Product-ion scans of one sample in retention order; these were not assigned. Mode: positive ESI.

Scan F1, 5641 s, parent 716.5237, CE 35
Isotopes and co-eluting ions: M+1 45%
mass = { 575.796, 576.561, 577.627 };
rel = { 22, 100, 73 };

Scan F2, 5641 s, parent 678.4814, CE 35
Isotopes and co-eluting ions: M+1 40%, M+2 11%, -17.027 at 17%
mass = { 291.226, 335.063, 535.257, 573.366, 617.314, 661.298 };
rel = { 6, 3, 4, 4, 6, 100 };

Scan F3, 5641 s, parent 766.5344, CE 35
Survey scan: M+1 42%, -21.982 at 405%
mass = { 291.160, 305.307, 335.276, 341.415, 343.144, 353.212, 485.205, 529.292, 625.551, 661.600, 705.256, 722.692, 749.433 };
rel = { 6, 4, 3, 4, 4, 3, 8, 8, 34, 6, 4, 5, 100 };

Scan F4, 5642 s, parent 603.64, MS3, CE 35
mass = { 200.192, 246.239, 247.344, 263.075, 264.420, 265.350, 266.489, 267.352, 319.409, 320.465, 321.444, 339.197, 528.597, 529.684 };
rel = { 20, 28, 37, 27, 31, 100, 49, 33, 27, 57, 40, 40, 27, 33 };

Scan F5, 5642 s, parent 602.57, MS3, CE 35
mass = { 174.221, 209.834, 263.485, 265.063, 266.685, 279.575, 319.578, 339.418, 340.463, 385.849, 416.650, 429.392, 499.462, 527.827 };
rel = { 59, 22, 71, 66, 25, 55, 39, 56, 100, 77, 34, 50, 30, 100 };

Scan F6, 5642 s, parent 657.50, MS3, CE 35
mass = { 184.090, 236.016, 264.238, 374.151, 474.674, 543.387, 598.467 };
rel = { 12, 8, 12, 19, 20, 8, 100 };

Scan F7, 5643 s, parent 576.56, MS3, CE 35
mass = { 176.316, 190.263, 237.347, 239.156, 239.975, 245.109, 246.316, 263.212, 264.168, 274.372, 319.241, 320.348, 502.580, 520.503 };
rel = { 17, 19, 20, 58, 30, 23, 27, 100, 66, 23, 60, 55, 71, 18 };

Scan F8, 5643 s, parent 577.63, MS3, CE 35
mass = { 201.052, 237.262, 239.221, 240.290, 245.322, 246.241, 263.208, 264.839, 265.553, 314.326, 320.332, 485.837, 503.509, 521.630 };
rel = { 25, 69, 62, 86, 29, 28, 16, 100, 65, 28, 26, 23, 41, 36 };

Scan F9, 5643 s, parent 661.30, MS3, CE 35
mass = { 221.290, 235.211, 247.173, 291.357, 299.322, 309.046, 335.164, 353.107, 440.919, 485.266, 535.151, 555.009, 573.229, 617.238 };
rel = { 17, 27, 18, 100, 16, 10, 36, 15, 12, 10, 17, 15, 29, 43 };

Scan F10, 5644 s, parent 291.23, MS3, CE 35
mass = { 126.692, 147.135, 164.835, 247.242 };
rel = { 6, 37, 37, 100 };

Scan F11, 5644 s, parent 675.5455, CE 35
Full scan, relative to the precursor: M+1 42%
mass = { 314.881, 573.766, 598.232, 616.837, 657.478, 658.640 };
rel = { 4, 6, 8, 3, 100, 50 };

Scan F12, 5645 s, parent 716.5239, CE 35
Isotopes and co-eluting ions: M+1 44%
mass = { 575.513, 576.562, 577.538 };
rel = { 11, 56, 100 };

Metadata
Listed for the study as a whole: food metagenome, blank sample
Acquired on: LTQ-FT (Thermo Fisher Scientific)
Run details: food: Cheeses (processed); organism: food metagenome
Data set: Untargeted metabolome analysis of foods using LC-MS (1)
